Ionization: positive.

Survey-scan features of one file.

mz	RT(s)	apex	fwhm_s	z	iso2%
496.182	269	4.9e1	4	-	-
374.208	270	6.8e1	3	-	-
514.872	270	3.2e1	3	3	-
597.123	271	4.7e1	5	-	-
110.021	271	1.7e1	7	-	-
699.067	271	1.7e1	4	-	-
169.975	271	1.5e1	7	-	-
627.140	272	5.6e1	3	-	-
715.080	272	5.0e1	4	-	-
201.121	272	2.9e1	3	-	-
332.202	272	7.3e1	3	-	-
128.955	272	3.5e1	10	-	-
682.085	272	3.1e1	4	-	-
711.118	273	4.6e1	4	-	-
158.001	273	3.0e1	11	-	-
756.253	273	2.8e1	4	-	-
637.127	273	3.4e1	3	-	-
415.092	273	2.3e1	3	-	-
624.105	274	1.4e1	4	-	-
577.114	274	7.1e1	2	-	-
611.121	275	6.2e1	9	-	-
186.957	275	2.6e1	18	-	-
962.225	275	2.4e1	3	-	-
579.134	276	4.4e1	3	-	-
130.970	276	4.8e1	19	-	-
462.238	276	4.5e1	3	-	-
756.243	277	3.6e1	5	-	-
145.932	277	1.6e1	6	-	-
819.119	277	1.5e1	3	-	-
581.107	277	7.8e1	3	-	-
111.022	277	3.7e1	16	-	-
565.115	277	2.9e1	11	-	-
597.113	277	2.1e1	7	-	-
370.223	278	7.6e1	3	-	-
163.132	278	3.7e1	3	-	-
128.951	278	3.6e1	5	-	-
369.100	278	3.4e1	4	-	-
647.269	278	1.6e1	3	-	-
543.147	279	8.2e1	3	-	-
137.062	279	5.8e1	4	-	-
607.121	279	2.9e1	6	-	-
789.143	280	5.4e1	4	-	-
165.053	281	3.9e1	3	-	-
540.205	281	5.8e1	3	-	-
466.104	283	1.5e1	4	-	-
130.014	283	1.5e1	4	-	-
141.961	285	3.9e1	10	-	-
597.109	285	1.6e1	4	-	-
963.184	285	1.4e1	5	-	-
128.954	286	3.6e1	4	-	-
626.246	287	5.1e1	4	-	-
596.129	288	4.0e1	4	-	-
102.020	288	1.6e1	11	-	-
130.007	289	1.7e1	5	-	-
207.062	289	4.4e1	3	-	-
757.957	290	6.8e1	2	3	-
855.066	290	7.5e1	4	-	-
147.047	291	6.3e1	4	-	-
1602.292	291	5.0e1	2	-	-
815.128	291	3.2e1	4	-	-
1654.186	291	2.2e1	2	-	-
1571.288	291	8.1e1	3	1	44
177.054	291	7.3e1	3	-	-
1624.169	291	4.2e1	3	-	-
813.117	291	3.7e1	3	-	-
1626.200	291	2.9e1	3	-	-
828.083	291	2.2e1	4	-	-
1263.215	292	6.8e1	3	-	-
1566.205	292	3.9e1	4	-	-
798.101	292	3.6e1	4	-	-
624.231	292	4.6e1	10	-	-
1596.225	292	4.4e1	4	-	-
914.040	292	2.5e1	3	-	-
773.443	293	7.1e1	3	-	-
826.066	293	4.5e1	5	-	-
785.120	293	4.2e1	4	-	-
649.033	293	3.7e1	4	-	-
649.016	293	2.7e1	3	-	-
875.342	293	1.9e1	5	-	-
797.066	293	1.7e1	3	-	-
770.152	294	5.6e1	4	-	-
625.128	294	5.3e1	4	-	-
648.012	294	3.6e1	5	-	-
874.926	294	2.0e1	4	-	-
111.982	294	1.7e1	5	-	-
467.207	294	1.6e1	5	-	-
729.620	294	1.5e1	4	-	-
463.097	295	5.9e1	4	-	-
597.252	296	2.9e1	5	-	-
677.158	296	8.1e1	3	-	-
225.069	296	4.5e1	4	-	-
321.048	296	3.1e1	4	-	-
787.097	296	1.5e1	4	-	-
175.145	297	3.8e1	4	-	-
579.127	298	8.1e1	3	-	-
567.126	298	8.0e1	4	-	-
581.115	298	4.4e1	3	-	-
182.187	298	8.2e1	4	-	-
128.952	298	4.0e1	16	-	-
330.157	298	3.3e1	3	-	-
141.964	298	3.2e1	6	-	-
154.989	298	1.5e1	6	-	-
347.061	299	6.0e1	3	-	-
355.100	299	4.7e1	5	-	-
976.218	299	2.6e1	3	-	-
700.135	300	7.2e1	2	-	-
158.002	301	4.1e1	32	-	-
701.119	302	5.8e1	5	-	-
661.113	302	3.4e1	3	-	-
738.052	302	3.0e1	3	-	-
371.185	302	7.1e1	3	-	-
141.959	302	2.4e1	4	-	-
331.065	303	4.2e1	4	-	-
540.214	303	2.6e1	4	-	-
237.105	303	1.6e1	3	-	-
114.973	303	1.4e1	9	-	-
596.239	304	4.6e1	4	-	-
110.021	304	1.4e1	3	-	-
127.043	306	2.8e1	3	-	-
145.048	306	1.6e1	4	-	-
317.014	307	8.2e1	5	-	-
839.005	307	3.2e1	4	-	-
627.140	307	5.2e1	5	-	-
838.662	307	4.8e1	3	-	-
552.221	308	8.5e1	4	-	-
795.058	308	3.1e1	3	-	-
553.212	308	3.0e1	4	-	-
794.055	308	2.4e1	3	-	-
111.984	308	2.0e1	8	-	-
570.147	308	2.0e1	3	-	-
393.180	309	4.9e1	4	-	-
803.156	309	4.3e1	5	-	-
469.105	310	2.4e1	3	-	-
130.009	310	1.9e1	6	-	-
588.280	311	6.0e1	3	-	-
799.111	311	5.9e1	5	-	-
128.953	311	5.1e1	4	-	-
186.953	311	3.1e1	8	-	-
111.022	311	4.4e1	20	-	-
503.156	312	7.1e1	3	-	-
433.088	313	7.0e1	2	-	-
315.219	313	3.0e1	3	-	-
112.018	313	1.7e1	5	-	-
357.112	313	7.4e1	4	-	-
128.956	313	4.7e1	4	-	-
297.211	313	2.7e1	4	-	-
550.203	314	3.5e1	6	-	-
105.034	314	3.9e1	4	-	-
123.049	315	3.1e1	3	-	-
1530.140	318	6.7e1	2	1	-
1007.149	318	4.9e1	3	-	-
830.102	318	3.7e1	5	-	-
469.021	318	2.7e1	3	-	-
590.026	318	2.4e1	5	-	-
757.137	318	7.5e1	4	-	-
758.130	318	3.2e1	4	-	-
1011.134	318	1.4e1	3	-	-
588.036	319	8.0e1	5	-	-
130.015	319	1.7e1	4	-	-
497.988	319	1.6e1	5	-	-
507.077	320	8.5e1	4	1	-
186.953	320	2.9e1	7	-	-
845.142	321	6.7e1	3	-	-
149.135	321	3.7e1	3	-	-
266.051	321	3.2e1	3	-	-
801.137	321	3.0e1	5	-	-
284.056	322	2.4e1	3	-	-
111.987	323	2.2e1	4	-	-
102.018	323	1.5e1	5	-	-
520.194	323	7.0e1	5	-	-
836.211	323	3.4e1	4	-	-
130.009	323	1.4e1	5	-	-
112.963	324	1.4e1	4	-	-
520.201	325	5.2e1	6	-	-
141.961	326	3.6e1	13	-	-
684.139	326	2.6e1	5	-	-
776.132	327	2.2e1	4	-	-
158.008	327	2.5e1	3	-	-
772.159	328	2.1e1	4	-	-
491.091	328	6.7e1	3	-	-
283.149	328	2.0e1	4	-	-
128.955	329	4.5e1	36	-	-
742.162	329	1.8e1	4	-	-
102.019	330	2.0e1	7	-	-
655.129	330	3.2e1	2	-	-
771.152	331	5.6e1	7	-	-
747.156	331	4.1e1	2	-	-
963.202	331	2.9e1	5	-	-
791.072	332	3.1e1	4	-	-
757.155	332	1.9e1	4	-	-
867.180	332	1.5e1	4	-	-
714.151	332	7.4e1	5	-	-
775.133	332	5.2e1	4	-	-
186.954	332	3.4e1	7	-	-
801.157	333	8.4e1	4	-	-
835.189	333	7.4e1	4	1	-
716.145	334	3.9e1	3	-	-
429.146	334	2.8e1	5	-	-
742.190	334	2.5e1	3	-	-
592.167	334	3.2e1	5	-	-
130.010	334	2.1e1	6	-	-
511.155	334	1.5e1	4	-	-
130.970	335	6.7e1	61	-	-
271.179	335	4.1e1	3	-	-
141.963	336	3.6e1	8	-	-
796.232	336	2.2e1	3	-	-
498.168	336	1.4e1	3	-	-
158.003	337	3.2e1	13	-	-
110.022	337	1.9e1	7	-	-
111.985	337	1.7e1	8	-	-
112.016	338	1.9e1	4	-	-
780.219	339	1.4e1	4	-	-
766.221	340	3.4e1	4	-	-
112.021	340	2.0e1	9	-	-
787.139	341	1.7e1	6	-	-
186.956	342	3.6e1	10	-	-
741.148	342	5.2e1	5	-	-
141.965	343	3.2e1	5	-	-
110.021	345	1.6e1	6	-	-
458.702	345	2.5e1	3	-	-
549.086	346	1.8e1	3	-	-
331.060	347	6.3e1	3	-	-
112.018	347	3.1e1	15	-	-
130.008	347	2.2e1	4	-	-
102.018	347	2.1e1	12	-	-
1310.392	348	4.3e1	5	-	-
271.180	348	4.1e1	3	-	-
157.999	349	3.0e1	3	-	-
100.513	349	1.5e1	20	-	-
745.145	350	1.6e1	5	-	-
102.019	350	1.8e1	6	-	-
113.968	351	6.7e1	107	-	-
141.961	352	4.3e1	19	-	-
169.982	352	2.0e1	3	-	-
130.012	353	1.6e1	6	-	-
329.965	354	5.9e1	3	-	-
775.139	354	5.5e1	4	-	-
237.950	354	5.1e1	4	-	-
121.029	354	3.0e1	3	-	-
139.039	354	5.6e1	3	-	-
831.162	355	3.1e1	5	-	-
1476.384	357	1.6e1	5	-	-
745.136	358	3.6e1	4	-	-
186.955	359	3.6e1	14	-	-
130.009	359	2.2e1	9	-	-
598.104	362	1.7e1	3	-	-
771.161	363	2.0e1	2	-	-
112.016	363	1.6e1	5	-	-
102.014	363	1.5e1	8	-	-
128.952	364	3.7e1	5	-	-
660.146	365	6.0e1	5	-	-
762.143	365	2.0e1	4	-	-
1123.202	366	2.8e1	5	-	-
761.113	366	2.4e1	4	-	-
671.151	367	5.7e1	3	-	-
711.126	367	2.9e1	5	-	-
1137.340	367	1.5e1	4	-	-
186.952	367	4.1e1	9	-	-
509.108	368	1.7e1	4	-	-
102.018	369	1.8e1	8	-	-
779.185	370	1.8e1	6	-	-
158.000	372	3.5e1	5	-	-
115.966	372	1.7e1	2	-	-
659.145	373	4.5e1	3	-	-
128.955	374	5.0e1	19	-	-
111.983	374	1.6e1	5	-	-
158.004	374	3.9e1	26	-	-
643.115	374	2.9e1	4	-	-
801.164	374	2.1e1	5	-	-
186.953	375	3.2e1	3	-	-
110.021	375	1.7e1	17	-	-
115.970	376	1.5e1	3	-	-
186.951	377	3.4e1	3	-	-
509.111	377	3.2e1	5	-	-
130.005	378	1.7e1	5	-	-
431.109	379	6.0e1	3	-	-
154.982	379	1.6e1	2	-	-
215.161	379	2.8e1	2	-	-
613.112	380	5.8e1	3	-	-
283.230	380	2.6e1	3	-	-
847.166	380	1.9e1	5	-	-
457.076	382	4.4e1	4	-	-
817.133	384	6.8e1	3	1	-
844.158	384	3.3e1	3	-	-
1575.333	384	7.8e1	2	-	-
1539.312	384	7.3e1	3	-	-
806.128	384	6.9e1	3	-	-
832.074	384	5.3e1	4	1	-
743.152	384	4.8e1	4	-	-
808.132	384	4.5e1	3	-	-
177.052	384	4.3e1	6	-	-
867.207	384	2.0e1	3	-	-
281.214	385	6.0e1	4	-	-
417.058	385	3.4e1	5	2	-
111.987	385	1.8e1	7	-	-
130.011	385	1.7e1	9	-	-
158.003	387	3.3e1	6	-	-
195.136	387	2.2e1	5	-	-
405.092	389	4.1e1	4	-	-
110.021	390	2.2e1	4	-	-
128.956	391	5.0e1	4	-	-
128.953	392	5.9e1	18	-	-
158.006	394	3.2e1	4	-	-
171.995	395	1.6e1	4	-	-
100.514	396	1.4e1	13	-	-
567.264	397	4.5e1	5	-	-
729.302	397	3.0e1	3	-	-
764.346	397	4.4e1	4	-	-
110.021	397	2.3e1	13	-	-
102.017	397	2.3e1	19	-	-
315.215	398	6.2e1	4	1	-
567.277	398	5.0e1	4	-	-
158.001	398	4.2e1	7	-	-
130.007	398	1.4e1	5	-	-
186.953	399	3.9e1	9	-	-
171.991	400	1.9e1	4	-	-
111.985	401	2.7e1	6	-	-
128.955	401	5.6e1	14	-	-
130.969	402	6.9e1	82	-	-
111.983	403	2.0e1	3	-	-
154.993	403	1.8e1	6	-	-
557.121	404	2.8e1	3	-	-
843.159	405	2.4e1	3	-	-
111.989	406	1.8e1	4	-	-
141.962	407	4.2e1	17	-	-
158.004	407	3.6e1	4	-	-
102.021	407	1.6e1	4	-	-
285.157	408	3.9e1	7	-	-
156.972	408	1.4e1	5	-	-
110.022	409	2.0e1	6	-	-
130.008	409	1.7e1	5	-	-
186.954	411	4.0e1	11	-	-
169.978	411	1.8e1	4	-	-
143.958	411	1.6e1	4	-	-
130.012	412	2.5e1	13	-	-
145.934	414	1.5e1	9	-	-
111.986	416	2.0e1	9	-	-
158.004	418	3.7e1	19	-	-
171.991	419	1.6e1	9	-	-
600.270	419	4.9e1	3	-	-
186.955	420	3.8e1	15	-	-
581.255	420	1.9e1	4	-	-
557.125	421	6.2e1	5	-	-
821.168	421	2.6e1	4	-	-
241.879	421	2.0e1	5	-	-
1463.724	421	1.9e1	4	-	-
491.099	421	1.4e1	5	-	-
112.019	421	3.0e1	29	-	-
211.126	421	1.9e1	3	-	-
100.511	424	1.6e1	12	-	-
839.162	424	2.7e1	4	-	-
141.961	426	4.5e1	7	-	-
645.247	426	3.2e1	4	-	-
115.966	426	1.6e1	6	-	-
549.100	426	4.6e1	2	-	-
102.015	426	1.7e1	4	-	-
301.062	428	4.5e1	4	-	-
265.201	429	2.0e1	3	-	-
311.205	429	8.1e1	3	-	-
177.125	429	7.5e1	3	-	-
374.269	429	6.6e1	5	-	-
585.370	429	6.6e1	3	-	-
307.074	429	5.5e1	3	-	-
695.347	429	4.4e1	5	-	-
692.294	429	3.6e1	4	-	-
706.326	429	3.3e1	3	-	-
167.137	429	3.1e1	3	-	-
475.306	429	2.2e1	4	-	-
229.190	429	1.7e1	3	-	-
235.162	430	8.4e1	4	-	-
603.382	430	7.8e1	2	-	-
213.142	430	7.2e1	4	1	-
346.239	430	6.9e1	3	-	-
159.114	430	6.6e1	4	-	-
133.103	430	3.8e1	4	-	-
387.126	430	3.7e1	4	-	-
1094.399	430	3.5e1	3	-	-
135.119	430	3.5e1	4	-	-
239.175	430	2.6e1	5	-	-
163.041	430	1.9e1	4	-	-
111.084	430	1.6e1	2	-	-
775.217	430	2.6e1	3	-	-
277.198	431	4.0e1	5	-	-
267.051	431	3.9e1	5	-	-
598.271	433	4.4e1	3	-	-
315.216	433	3.5e1	4	-	-
675.177	433	3.5e1	3	-	-
186.956	434	3.6e1	5	-	-
600.274	434	1.5e1	4	-	-
661.227	434	6.2e1	3	-	-
616.233	435	2.7e1	4	-	-
169.982	435	2.0e1	5	-	-
110.021	436	2.3e1	22	-	-
115.966	436	1.6e1	5	-	-
157.999	437	2.8e1	6	-	-
169.977	437	1.9e1	6	-	-
529.124	438	3.4e1	4	-	-
102.016	438	1.6e1	10	-	-
130.969	439	6.7e1	28	-	-
141.963	439	4.7e1	12	-	-
